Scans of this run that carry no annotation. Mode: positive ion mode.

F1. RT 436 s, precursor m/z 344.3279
strong (>30%): 328.266 329.279
medium (5-30%): 174.090 189.115 218.158 219.186 229.149 230.163 244.146 245.796 246.166 283.325 288.238 314.251 328.141 328.358 341.275 342.253

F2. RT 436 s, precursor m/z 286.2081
strong (>30%): 175.070 186.058
medium (5-30%): 146.064 147.075 158.064 159.073 162.056 172.081 176.072 187.061 188.075 189.076 200.068 202.090 217.105 232.169 238.033 269.297

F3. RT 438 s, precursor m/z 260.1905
strong (>30%): 146.063 147.071 175.064 188.074
medium (5-30%): 116.055 117.067 154.073 159.070 161.066 174.059 176.068 177.083 186.094 187.059 189.069 258.151

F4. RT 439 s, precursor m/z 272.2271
strong (>30%): 159.070 184.081 185.085 270.187
medium (5-30%): 145.055 160.070 168.082 170.063 172.074 173.085 186.101 188.072 195.878 212.108 227.135 228.135 246.124

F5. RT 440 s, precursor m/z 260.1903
strong (>30%): 175.061 176.070
medium (5-30%): 94.069 104.057 119.076 129.012 146.066 147.069 148.073 159.070 173.849 185.094 186.060 188.070 189.082 213.112 256.961 258.159

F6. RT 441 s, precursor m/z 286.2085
strong (>30%): 175.066 176.067 186.058
medium (5-30%): 146.063 147.074 148.042 159.072 188.078 189.070 200.072 202.087 203.090 230.113 242.160 284.117 284.320

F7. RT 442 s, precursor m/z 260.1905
strong (>30%): 146.055 147.069 174.060 175.068 176.070 186.058 188.072 202.092 258.164
medium (5-30%): 130.068 159.075 162.063 201.123

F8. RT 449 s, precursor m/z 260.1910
strong (>30%): 147.069 160.077 175.064 188.071 258.149
medium (5-30%): 130.036 133.062 134.049 146.069 148.073 158.096 176.080 186.067 189.079 200.140 202.093 229.158

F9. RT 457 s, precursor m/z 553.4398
strong (>30%): 313.184
medium (5-30%): 263.195 264.206 314.184 315.184 331.293 550.623
weak (<5%): 152.158 391.010 457.349 537.419 551.339 551.669

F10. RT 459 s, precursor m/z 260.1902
strong (>30%): 146.061 175.067 186.059
medium (5-30%): 134.064 147.082 148.074 159.067 163.063 176.073 188.072 189.071 202.096 233.969 251.060 258.184

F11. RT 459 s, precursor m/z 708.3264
strong (>30%): 667.241 669.237
medium (5-30%): 279.118 299.030 301.017 317.032 333.062 383.081 479.085 651.217 652.217 668.243 670.273
weak (<5%): 344.024 401.077 611.189 653.218 668.742

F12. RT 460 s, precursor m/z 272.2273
strong (>30%): 159.071 184.076 186.093 270.188
medium (5-30%): 131.063 160.077 168.083 172.078 185.083 200.113 214.129 226.129

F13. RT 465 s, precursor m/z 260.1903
strong (>30%): 121.971 122.102 123.969 131.965 144.986 146.985 217.110
medium (5-30%): 90.980 103.958 105.958 123.101 124.092 130.164 133.963 158.965 173.081 226.955 243.950

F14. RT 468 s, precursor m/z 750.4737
strong (>30%): 709.385 711.385
medium (5-30%): 192.142 269.103 478.346 695.357 710.382 712.386
weak (<5%): 227.954 331.142 374.106 387.213 447.129 473.132 653.314 654.303 693.339 694.367

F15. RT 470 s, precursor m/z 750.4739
strong (>30%): 709.381 711.385
medium (5-30%): 255.229 521.244 693.347 695.350 710.384 712.401
weak (<5%): 251.091 315.068 331.270 388.217 571.247 598.449 611.619 653.318 671.304 709.749

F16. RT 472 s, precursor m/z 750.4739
strong (>30%): 709.386 710.388 711.385
medium (5-30%): 147.121 271.089 401.198 441.302 448.167 521.250 616.532 654.287 655.331 693.358 694.360 695.341 696.348 712.376

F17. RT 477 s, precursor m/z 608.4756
strong (>30%): 161.092 539.743 605.568 606.538

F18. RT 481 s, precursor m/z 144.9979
strong (>30%): 121.971
medium (5-30%): 64.931 118.090 122.103 123.972 131.977 132.101 133.959 136.079

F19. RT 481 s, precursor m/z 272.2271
strong (>30%): 131.070 159.071 168.086 172.079 184.078 185.091 198.098 270.193
medium (5-30%): 130.065 160.081 199.104 214.137 215.099 258.149 270.312

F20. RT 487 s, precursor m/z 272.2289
strong (>30%): 159.070 172.078 184.075 270.190
medium (5-30%): 158.063 160.073 164.081 185.086 186.085 204.044 211.774

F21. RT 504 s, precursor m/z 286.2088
strong (>30%): 146.059 175.067 184.077 185.077 186.032 186.154 187.056 188.069 214.081
medium (5-30%): 198.088 284.204

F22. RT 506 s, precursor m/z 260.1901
strong (>30%): 146.063 147.068 174.087 175.068
medium (5-30%): 130.037 172.074 176.069 186.060 188.077 189.084 200.096 258.157

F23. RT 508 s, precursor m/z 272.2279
strong (>30%): 159.071 172.082 184.080 185.085 207.063 270.189
medium (5-30%): 145.057 147.075 160.075 173.091 183.064 186.091 208.064 212.119 247.930

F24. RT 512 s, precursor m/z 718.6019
strong (>30%): 577.519
medium (5-30%): 69.073 81.075 99.086 123.123 229.766 239.252 242.936 265.253 310.895 321.275 370.096 552.522 575.510 578.524 579.544

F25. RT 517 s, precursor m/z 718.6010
strong (>30%): 577.520 578.520
medium (5-30%): 85.107 97.066 109.107 123.116 149.138 155.010 237.188 239.241 247.240 282.281 308.296 313.276 330.898 339.290 575.501 579.525

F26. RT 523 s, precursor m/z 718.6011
strong (>30%): 577.520
medium (5-30%): 95.092 97.104 124.023 241.230 247.247 265.252 266.261 308.296 313.267 314.272 578.521 579.528 633.758
weak (<5%): 109.107 121.102 135.117 163.161

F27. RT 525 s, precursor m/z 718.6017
strong (>30%): 577.517
medium (5-30%): 79.056 85.107 121.102 123.123 135.122 240.240 248.249 265.248 282.285 313.275 578.523 579.524 580.563 675.436
weak (<5%): 577.818

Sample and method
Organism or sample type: Pseudomonas aeruginosa
MS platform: microTOF LC
Sample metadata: extract: ethyl acetate/methanol; strain: PA14; genotype: transposon insertion mutant from library
Title: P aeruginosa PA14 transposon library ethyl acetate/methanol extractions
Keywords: proteomics
